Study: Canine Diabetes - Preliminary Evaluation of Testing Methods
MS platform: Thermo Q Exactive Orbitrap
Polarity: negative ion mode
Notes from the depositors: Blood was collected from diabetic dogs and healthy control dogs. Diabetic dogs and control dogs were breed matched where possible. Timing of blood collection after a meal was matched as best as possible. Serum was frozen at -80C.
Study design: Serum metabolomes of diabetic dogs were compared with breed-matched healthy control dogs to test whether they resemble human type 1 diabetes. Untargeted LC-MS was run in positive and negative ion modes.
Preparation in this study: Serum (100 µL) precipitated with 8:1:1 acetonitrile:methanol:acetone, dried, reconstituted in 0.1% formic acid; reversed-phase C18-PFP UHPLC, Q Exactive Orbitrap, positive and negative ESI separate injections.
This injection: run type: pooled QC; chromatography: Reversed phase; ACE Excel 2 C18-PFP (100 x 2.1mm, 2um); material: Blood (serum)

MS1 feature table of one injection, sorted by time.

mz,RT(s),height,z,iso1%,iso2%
842.344,43,2.4e5,-,-,-
610.512,43,2.4e5,-,-,-
844.339,43,2.3e5,-,-,-
824.372,43,2.2e5,-,-,-
634.520,43,2.2e5,-,-,-
448.668,43,1.8e5,-,-,-
538.575,43,1.7e5,-,-,-
114.020,43,1.6e5,-,-,-
846.339,43,1.5e5,-,-,-
432.640,43,1.4e5,-,-,-
480.616,43,1.4e5,-,-,-
692.481,43,1.3e5,-,-,-
434.637,43,1.1e5,-,-,-
330.753,43,7.7e5,-,-,-
518.606,43,7.6e5,-,-,-
442.677,43,7.5e5,-,-,-
340.736,43,6.8e5,-,-,-
164.836,43,6.7e5,-,-,-
444.674,43,6.6e5,-,-,-
520.604,43,6.4e5,-,-,-
404.686,43,6.4e5,-,-,-
502.632,43,6.4e5,-,-,-
346.728,43,6.0e5,-,-,-
462.645,43,5.9e5,-,-,-
358.707,43,5.4e5,-,-,-
574.567,43,5.2e5,-,-,-
298.752,43,5.2e5,-,-,-
500.635,43,5.1e5,-,-,-
214.019,43,5.1e5,-,-,-
138.875,43,4.9e5,-,-,-
446.671,43,4.7e5,-,-,-
388.712,43,4.6e5,-,-,-
416.666,43,4.6e5,-,-,-
382.721,43,4.6e5,-,-,-
360.704,43,4.6e5,-,-,-
504.629,43,4.6e5,-,-,-
398.695,43,4.5e5,-,-,-
476.622,43,4.5e5,-,-,-
418.663,43,4.2e5,-,-,-
190.039,43,3.9e5,-,-,-
590.541,43,3.7e5,-,-,-
536.578,43,3.7e5,-,-,-
440.679,43,3.6e5,-,-,-
562.587,43,3.5e5,-,-,-
532.584,43,3.1e5,-,-,-
522.599,43,2.9e5,-,-,-
274.792,43,2.9e5,-,-,-
304.743,43,2.8e5,-,-,-
356.710,43,2.8e5,-,-,-
420.661,43,2.4e5,-,-,-
564.584,43,2.3e5,-,-,-
406.683,43,2.3e5,-,-,-
414.669,43,2.2e5,-,-,-
572.570,43,2.2e5,-,-,-
362.702,43,2.1e5,-,-,-
506.626,43,2.1e5,-,-,-
464.642,43,2.1e5,-,-,-
348.725,43,1.9e5,-,-,-
126.922,43,1.9e5,-,-,-
814.391,43,1.9e5,-,-,-
332.751,43,1.8e5,-,-,-
390.709,43,1.7e5,-,-,-
498.636,43,1.7e5,-,-,-
550.554,43,1.5e5,-,-,-
494.593,43,1.2e5,-,-,-
357.839,43,7.0e5,-,-,-
156.878,43,5.1e5,-,-,-
136.878,43,4.5e5,-,-,-
189.004,43,4.3e5,-,-,-
313.857,43,4.3e5,-,-,-
373.813,43,4.3e5,-,-,-
494.811,43,3.8e5,-,-,-
436.853,43,3.8e5,-,-,-
415.798,43,3.8e5,-,-,-
230.811,43,3.7e5,-,-,-
376.897,43,2.9e5,-,-,-
431.771,43,2.9e5,-,-,-
438.849,43,2.8e5,-,-,-
417.795,43,2.5e5,-,-,-
510.784,43,2.5e5,-,-,-
489.730,43,2.5e5,-,-,-
433.769,43,2.5e5,-,-,-
454.823,43,2.5e5,-,-,-
434.855,43,2.4e5,-,-,-
371.816,43,2.4e5,-,-,-
570.740,43,2.3e5,-,-,-
496.806,43,2.3e5,-,-,-
269.980,43,2.2e5,-,-,-
413.801,43,1.8e5,-,-,-
473.756,43,1.7e5,-,-,-
429.774,43,1.7e5,-,-,-
172.852,43,1.7e5,-,-,-
140.873,43,1.7e5,-,-,-
300.820,43,1.5e5,-,-,-
554.766,43,1.4e5,-,-,-
192.036,43,1.3e5,-,-,-
276.953,43,7.0e5,-,-,-
176.010,43,6.3e5,-,-,-
355.842,43,5.2e5,-,-,-
278.950,43,4.6e5,-,-,-
334.911,43,4.4e5,-,-,-
315.854,43,4.2e5,-,-,-
336.908,43,4.2e5,-,-,-
148.944,43,4.2e5,-,-,-
359.836,43,4.1e5,-,-,-
348.921,43,3.6e5,-,-,-
322.932,43,3.6e5,-,-,-
452.827,43,3.3e5,-,-,-
328.965,43,3.2e5,-,-,-
330.948,43,3.2e5,-,-,-
375.810,43,3.0e5,-,-,-
204.906,43,3.0e5,-,-,-
255.898,43,2.8e5,-,-,-
182.834,43,2.7e5,-,-,-
378.893,43,2.6e5,-,-,-
350.017,43,2.5e5,-,-,-
249.954,43,2.4e5,-,-,-
257.896,43,2.4e5,-,-,-
243.918,43,2.3e5,-,-,-
178.007,43,2.3e5,-,-,-
394.867,43,2.3e5,-,-,-
512.781,43,1.9e5,-,-,-
214.049,43,1.8e5,-,-,-
186.829,43,1.7e5,-,-,-
235.985,43,1.6e5,-,-,-
317.851,43,1.5e5,-,-,-
274.989,43,1.4e5,-,-,-
271.006,43,6.8e5,-,-,-
199.937,43,4.3e5,-,-,-
218.994,43,4.2e5,-,-,-
79.957,43,3.5e5,-,-,-
332.947,43,3.5e5,-,-,-
209.081,43,3.4e5,-,-,-
173.105,43,3.3e5,-,-,-
346.923,43,3.2e5,-,-,-
292.059,43,3.2e5,-,-,-
264.973,43,3.2e5,-,-,-
301.877,43,2.7e5,-,-,-
184.831,43,2.4e5,-,-,-
157.014,43,2.1e5,-,-,-
338.906,43,2.0e5,-,-,-
350.918,43,1.9e5,-,-,-
206.902,43,1.8e5,-,-,-
273.004,43,1.6e5,-,-,-
288.965,43,3.6e5,-,-,-
290.963,43,2.8e5,-,-,-
283.001,43,1.8e5,-,-,-
141.019,43,1.4e5,-,-,-
191.986,43,1.3e5,-,-,-
281.004,44,6.1e5,-,-,-
176.033,44,4.7e5,-,-,-
177.034,44,4.5e5,-,-,-
146.059,44,4.4e5,-,-,-
173.009,44,4.1e5,-,-,-
189.989,44,2.4e5,-,-,-
251.041,44,2.2e5,-,-,-
196.015,44,1.5e5,-,-,-
232.981,44,1.3e5,-,-,-
245.043,44,6.6e5,-,-,-
296.038,44,2.6e5,-,-,-
214.703,44,2.4e5,-,-,-
147.030,44,2.1e5,-,-,-
160.038,44,1.8e5,-,-,-
156.925,44,1.8e5,-,-,-
275.053,44,1.5e5,-,-,-
103.003,44,4.3e5,-,-,-
267.036,44,3.7e5,-,-,-
231.027,44,3.7e5,-,-,-
230.983,44,3.5e5,-,-,-
365.090,44,3.1e5,-,-,-
89.991,44,2.4e5,-,-,-
100.016,44,2.1e5,-,-,-
239.041,44,1.8e5,-,-,-
150.023,44,6.2e5,-,-,-
199.020,44,4.4e5,-,-,-
411.095,44,4.1e5,-,-,-
167.997,44,3.2e5,-,-,-
229.012,44,3.1e5,-,-,-
115.004,44,3.0e5,-,-,-
161.009,44,3.0e5,-,-,-
189.035,44,2.7e5,-,-,-
183.007,44,2.7e5,-,-,-
71.013,44,2.2e5,-,-,-
166.028,44,2.1e5,-,-,-
214.699,44,2.0e5,-,-,-
247.040,44,1.9e5,-,-,-
237.025,44,1.9e5,-,-,-
162.041,44,1.8e5,-,-,-
207.015,44,1.5e5,-,-,-
397.115,44,1.3e5,-,-,-
96.969,44,5.1e5,-,-,-
369.120,44,4.3e5,-,-,-
209.030,44,2.2e5,-,-,-
410.099,44,1.5e5,-,-,-
154.027,44,1.5e5,-,-,-
275.022,45,6.4e5,-,-,-
82.954,45,5.3e5,-,-,-
274.025,45,1.9e5,-,-,-
547.169,45,1.7e5,-,-,-
261.037,45,1.7e5,-,-,-
126.987,45,1.4e5,-,-,-
191.020,45,7.8e5,-,-,-
240.033,45,4.8e5,-,-,-
195.992,45,4.5e5,-,-,-
383.100,45,4.1e5,1,12,-
555.155,45,3.9e5,-,-,-
339.110,45,2.7e5,-,-,-
215.362,45,2.3e5,-,-,-
403.082,45,2.2e5,-,-,-
554.158,45,2.2e5,-,-,-
84.951,45,2.0e5,-,-,-
306.100,45,1.9e5,-,-,-
140.986,45,1.9e5,-,-,-
381.084,45,1.6e5,-,-,-
130.051,45,1.4e5,-,-,-
309.099,45,7.2e5,1,8,-
249.042,45,5.2e5,-,-,-
122.976,45,4.7e5,-,-,-
136.007,45,3.5e5,-,-,-
457.101,45,3.3e5,-,-,-
321.044,45,2.7e5,-,-,-
352.027,45,2.3e5,-,-,-
293.032,45,2.3e5,-,-,-
152.996,45,2.1e5,-,-,-
174.041,45,1.5e5,-,-,-
291.016,45,1.2e5,-,-,-
288.053,45,4.5e5,-,-,-
205.052,45,4.4e5,-,-,-
159.024,45,3.7e5,-,-,-
176.005,45,3.6e5,-,-,-
351.074,45,3.5e5,-,-,-
94.980,45,2.3e5,-,-,-
379.068,45,2.0e5,-,-,-
465.087,45,1.9e5,-,-,-
382.104,45,1.5e5,-,-,-
172.006,45,1.2e5,-,-,-
113.988,45,1.1e5,-,-,-
350.031,45,4.4e5,-,-,-
352.093,45,4.2e5,-,-,-
114.984,45,4.1e5,-,-,-
262.073,45,3.6e5,-,-,-
263.021,45,3.4e5,-,-,-
264.077,45,2.6e5,-,-,-
248.046,45,1.7e5,-,-,-
320.048,45,1.5e5,-,-,-
511.128,45,1.4e5,-,-,-
337.095,45,1.2e5,-,-,-
261.077,45,1.0e5,-,-,-
138.971,46,5.3e5,-,-,-
203.984,46,3.4e5,-,-,-
161.026,46,2.0e5,-,-,-
321.063,46,2.0e5,-,-,-
175.018,46,1.5e5,-,-,-
138.023,46,1.5e5,-,-,-
339.074,46,1.3e5,-,-,-
262.039,46,1.3e5,-,-,-
177.980,46,1.2e5,-,-,-
147.043,46,1.2e5,-,-,-
350.077,46,1.2e5,-,-,-
202.002,46,1.1e5,-,-,-
173.003,46,9.4e4,-,-,-
245.029,46,9.1e4,-,-,-
96.922,46,5.5e5,-,-,-
309.063,46,5.0e5,-,-,-
258.056,46,3.7e5,-,-,-
247.026,46,2.8e5,-,-,-
162.009,46,2.5e5,-,-,-
403.149,46,2.2e5,-,-,-
102.056,46,2.1e5,-,-,-
171.007,46,2.0e5,-,-,-
307.047,46,2.0e5,-,-,-
308.067,46,1.3e5,-,-,-
160.990,46,9.9e4,-,-,-
219.978,46,3.0e5,-,-,-
300.009,46,2.0e5,-,-,-
302.006,46,1.7e5,-,-,-
84.009,46,1.5e5,-,-,-
250.093,46,1.2e5,-,-,-
223.096,46,1.1e5,-,-,-
232.014,46,7.5e5,-,-,-
225.986,46,4.9e5,-,-,-
257.054,46,3.0e5,-,-,-
117.036,46,2.1e5,-,-,-
234.066,46,2.0e5,-,-,-
126.922,46,1.9e5,-,-,-
227.983,46,1.8e5,-,-,-
215.120,46,1.8e5,-,-,-
168.028,46,1.7e5,-,-,-
157.062,46,1.6e5,-,-,-
263.057,46,1.5e5,-,-,-
235.027,46,1.3e5,-,-,-
221.975,46,1.2e5,-,-,-
139.984,46,1.2e5,-,-,-
283.078,46,9.7e4,-,-,-
113.035,46,9.5e4,-,-,-
244.026,46,9.4e4,-,-,-
261.042,46,9.4e4,-,-,-
235.063,46,6.8e5,1,8,-
315.093,46,5.1e5,-,-,-
156.895,46,5.0e5,-,-,-
137.034,46,3.2e5,-,-,-
166.035,46,2.9e5,-,-,-
216.954,46,2.2e5,-,-,-
307.115,46,1.9e5,-,-,-
256.013,46,1.8e5,-,-,-
254.014,46,1.7e5,-,-,-
344.102,46,1.3e5,-,-,-
116.035,46,1.3e5,-,-,-
158.892,46,1.1e5,-,-,-
259.051,46,9.5e4,-,-,-
392.132,46,9.5e4,-,-,-
234.044,47,4.7e5,-,-,-
221.997,47,2.1e5,-,-,-
219.969,47,1.4e5,-,-,-
225.017,47,1.3e5,-,-,-
172.073,47,1.1e5,-,-,-
171.041,47,9.4e4,-,-,-
258.023,47,2.4e5,-,-,-
143.046,47,2.3e5,-,-,-
290.006,47,2.3e5,-,-,-
146.867,47,1.8e5,-,-,-
248.021,47,1.6e5,-,-,-
350.091,47,1.1e5,-,-,-
158.847,47,1.0e5,-,-,-
166.018,47,9.6e4,-,-,-
346.091,47,5.8e5,-,-,-
175.072,47,4.1e5,-,-,-
220.939,47,3.8e5,-,-,-
199.969,47,3.7e5,-,-,-
264.084,47,3.4e5,1,8,-
179.020,47,3.2e5,-,-,-
377.085,47,3.2e5,1,16,29
116.046,47,3.1e5,-,-,-
205.083,47,1.8e5,-,-,-
136.877,47,1.6e5,-,-,-
175.085,47,1.3e5,-,-,-
356.120,47,1.2e5,-,-,-
208.962,47,1.0e5,-,-,-
266.981,47,3.2e5,-,-,-
71.013,47,2.3e5,-,-,-
271.067,47,2.3e5,-,-,-
286.066,47,2.2e5,-,-,-
342.104,47,1.3e5,-,-,-
244.041,47,1.1e5,-,-,-
154.020,47,1.1e5,-,-,-
206.902,47,9.6e4,-,-,-
126.905,47,5.0e5,-,-,-
193.816,47,3.4e5,-,-,-
120.013,47,2.8e5,-,-,-
201.802,48,6.7e5,-,-,-
196.811,48,1.1e5,-,-,-
220.007,48,1.0e5,-,-,-
308.099,48,4.7e5,-,-,-
225.026,48,3.4e5,-,-,-
247.007,48,2.4e5,-,-,-
242.042,48,2.4e5,-,-,-
71.013,48,2.0e5,-,-,-
155.012,48,1.9e5,-,-,-
204.905,48,1.2e5,-,-,-
302.101,48,1.0e5,-,-,-
228.960,48,3.2e5,-,-,-
89.010,48,1.9e5,-,-,-
162.920,48,1.9e5,-,-,-
114.031,48,1.2e5,-,-,-
258.923,48,9.8e4,-,-,-
148.944,48,4.9e5,-,-,-
296.062,48,1.9e5,-,-,-
237.015,48,1.4e5,-,-,-
121.944,48,1.3e5,-,-,-
166.029,48,1.1e5,-,-,-
247.031,48,9.9e4,-,-,-
216.939,48,3.3e5,-,-,-
74.961,48,1.5e5,-,-,-
154.919,48,1.3e5,-,-,-
186.965,48,1.2e5,-,-,-
158.034,48,9.6e4,-,-,-
206.067,49,7.0e5,1,8,-
119.947,49,3.7e5,-,-,-
160.062,49,3.2e5,-,-,-
194.059,49,1.9e5,-,-,-
159.005,49,9.8e4,-,-,-
159.077,49,9.7e4,-,-,-
261.072,49,3.3e5,-,-,-
178.039,49,1.8e5,-,-,-
126.944,49,1.8e5,-,-,-
134.994,49,1.6e5,-,-,-
252.907,49,9.2e4,-,-,-
128.981,49,9.2e4,-,-,-
310.078,49,3.0e5,1,15,-
226.057,49,2.6e5,-,-,-
203.051,49,1.3e5,-,-,-
204.087,49,1.1e5,-,-,-
82.954,49,7.0e5,-,-,-
164.927,49,4.5e5,-,-,-
228.064,49,3.9e5,-,-,-
300.039,49,2.4e5,1,16,-
228.996,49,2.2e5,-,-,-
230.061,49,1.5e5,-,-,-
266.088,49,1.3e5,-,-,-
251.040,49,1.0e5,-,-,-
